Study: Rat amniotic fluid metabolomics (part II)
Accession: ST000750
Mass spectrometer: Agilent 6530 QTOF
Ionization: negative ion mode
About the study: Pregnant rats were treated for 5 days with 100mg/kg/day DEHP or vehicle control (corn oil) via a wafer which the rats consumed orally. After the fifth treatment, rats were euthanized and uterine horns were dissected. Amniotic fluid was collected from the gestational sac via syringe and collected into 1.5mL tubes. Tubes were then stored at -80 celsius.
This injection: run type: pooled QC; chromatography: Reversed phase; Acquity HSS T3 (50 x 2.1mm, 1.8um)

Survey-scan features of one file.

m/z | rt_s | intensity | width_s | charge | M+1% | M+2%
165.896 | 1421 | 1.4e3 | 12 | - | - | -
735.521 | 1422 | 3.2e3 | 4 | 1 | 39 | 40
813.539 | 1422 | 2.8e3 | 4 | 1 | 48 | 18
906.620 | 1422 | 2.3e3 | 3 | 1 | 53 | -
896.592 | 1422 | 1.4e3 | 3 | 1 | 70 | 47
164.837 | 1422 | 1.4e3 | 39 | - | - | -
875.509 | 1422 | 1.3e3 | 4 | 1 | 55 | -
362.942 | 1422 | 9.9e2 | 5 | - | - | -
881.524 | 1423 | 1.4e3 | 6 | 1 | 57 | -
943.500 | 1423 | 1.1e3 | 5 | 1 | 47 | -
180.973 | 1423 | 1.3e3 | 73 | - | - | -
101.024 | 1424 | 2.5e3 | 7 | 1 | 16 | -
232.917 | 1424 | 1.2e3 | 18 | - | - | -
818.554 | 1424 | 9.7e2 | 4 | 1 | 59 | -
557.457 | 1425 | 1.1e3 | 11 | 1 | 43 | -
125.874 | 1425 | 9.7e2 | 16 | - | - | -
175.958 | 1425 | 1.1e3 | 32 | - | - | -
748.515 | 1426 | 2.9e3 | 5 | - | - | -
304.913 | 1426 | 2.5e3 | 72 | - | - | -
102.953 | 1426 | 2.7e3 | 9 | - | - | -
215.869 | 1427 | 1.0e3 | 7 | - | - | -
233.860 | 1427 | 9.6e2 | 18 | - | - | -
733.550 | 1428 | 2.0e3 | 4 | 1 | 62 | -
763.559 | 1428 | 4.4e3 | 4 | 1 | 58 | 16
102.942 | 1428 | 2.9e3 | 7 | - | - | -
148.935 | 1428 | 1.4e3 | 15 | - | - | -
363.326 | 1428 | 1.0e3 | 4 | - | - | -
831.552 | 1428 | 9.4e2 | 2 | 1 | 45 | -
753.531 | 1428 | 9.3e2 | 4 | - | - | -
479.185 | 1429 | 1.1e3 | 19 | - | - | -
954.534 | 1429 | 9.4e2 | 6 | - | - | -
798.531 | 1431 | 2.4e3 | 4 | 1 | 53 | 19
812.551 | 1432 | 2.3e3 | 3 | 1 | 58 | -
421.407 | 1432 | 1.6e3 | 8 | - | - | -
551.184 | 1432 | 9.6e2 | 23 | - | - | -
802.543 | 1433 | 1.0e3 | 4 | - | - | -
446.905 | 1433 | 9.6e2 | 5 | - | - | -
414.890 | 1433 | 9.9e2 | 17 | - | - | -
774.530 | 1434 | 3.3e3 | 5 | 1 | 51 | 17
794.553 | 1435 | 1.8e3 | 3 | 1 | 49 | -
102.933 | 1437 | 3.3e3 | 7 | - | - | -
102.952 | 1437 | 2.5e3 | 7 | - | - | -
193.855 | 1437 | 1.1e3 | 5 | - | - | -
824.545 | 1437 | 3.8e3 | 5 | 1 | 61 | -
132.869 | 1437 | 3.0e3 | 157 | - | - | -
489.214 | 1438 | 3.5e3 | 46 | - | - | -
800.544 | 1439 | 2.3e3 | 12 | - | - | -
221.901 | 1439 | 9.5e2 | 13 | - | - | -
570.466 | 1440 | 2.6e3 | 3 | 1 | 44 | 42
760.548 | 1440 | 1.2e3 | 5 | 1 | 56 | -
483.330 | 1440 | 1.1e3 | 15 | - | - | -
375.134 | 1440 | 9.3e2 | 10 | - | - | -
159.947 | 1440 | 2.6e3 | 50 | - | - | -
203.972 | 1441 | 2.4e3 | 36 | - | - | -
148.933 | 1441 | 2.1e3 | 20 | - | - | -
820.567 | 1441 | 2.0e3 | 5 | 1 | 51 | 21
580.494 | 1441 | 1.6e3 | 4 | 1 | 48 | -
770.573 | 1441 | 1.4e3 | 4 | 1 | 58 | -
945.510 | 1441 | 5.0e3 | 5 | 1 | 51 | 20
491.359 | 1441 | 4.7e3 | 9 | 1 | 42 | 20
231.931 | 1441 | 2.9e3 | 10 | - | - | -
873.509 | 1441 | 1.8e3 | 5 | - | - | -
867.499 | 1441 | 1.5e3 | 5 | 1 | 76 | 60
819.498 | 1441 | 1.0e3 | 4 | - | - | -
895.502 | 1441 | 1.0e3 | 3 | 1 | 56 | 54
687.539 | 1441 | 9.7e2 | 3 | 1 | 51 | -
805.526 | 1442 | 3.9e3 | 5 | 1 | 44 | 53
935.483 | 1442 | 1.4e3 | 5 | - | - | -
192.928 | 1442 | 4.2e3 | 54 | - | - | -
833.516 | 1442 | 4.1e3 | 5 | 1 | 53 | 28
951.528 | 1442 | 2.0e3 | 5 | 1 | 48 | -
226.976 | 1442 | 1.1e3 | 43 | - | - | -
895.493 | 1442 | 1.0e3 | 4 | 1 | 55 | -
150.933 | 1442 | 1.0e3 | 27 | - | - | -
102.938 | 1443 | 3.7e3 | 5 | - | - | -
832.524 | 1443 | 2.1e3 | 4 | - | - | -
403.164 | 1443 | 1.5e3 | 12 | - | - | -
942.534 | 1443 | 9.9e2 | 4 | - | - | -
874.556 | 1443 | 4.6e3 | 4 | 1 | 47 | -
194.924 | 1443 | 1.9e3 | 38 | - | - | -
483.325 | 1443 | 1.2e3 | 3 | - | - | -
170.871 | 1444 | 1.5e3 | 21 | - | - | -
165.895 | 1445 | 1.3e3 | 25 | - | - | -
369.240 | 1445 | 1.0e3 | 14 | - | - | -
812.543 | 1445 | 9.5e2 | 4 | 1 | 41 | -
138.895 | 1445 | 3.4e3 | 32 | - | - | -
164.836 | 1445 | 1.0e3 | 5 | - | - | -
740.504 | 1446 | 3.7e3 | 4 | 1 | 47 | 57
481.331 | 1446 | 3.6e3 | 6 | 1 | 45 | 47
588.476 | 1446 | 2.1e3 | 4 | 1 | 44 | -
840.533 | 1446 | 1.1e3 | 4 | - | - | -
918.549 | 1446 | 1.1e3 | 5 | 1 | 54 | -
424.232 | 1446 | 1.0e3 | 5 | - | - | -
233.860 | 1446 | 1.0e3 | 4 | - | - | -
818.518 | 1446 | 4.2e3 | 4 | 1 | 47 | -
339.327 | 1446 | 3.1e3 | 3 | - | - | -
948.478 | 1446 | 1.5e3 | 4 | 1 | 52 | 24
808.497 | 1446 | 1.5e3 | 4 | 1 | 39 | 34
881.506 | 1446 | 1.2e3 | 5 | 1 | 52 | -
750.764 | 1446 | 1.0e3 | 4 | - | - | -
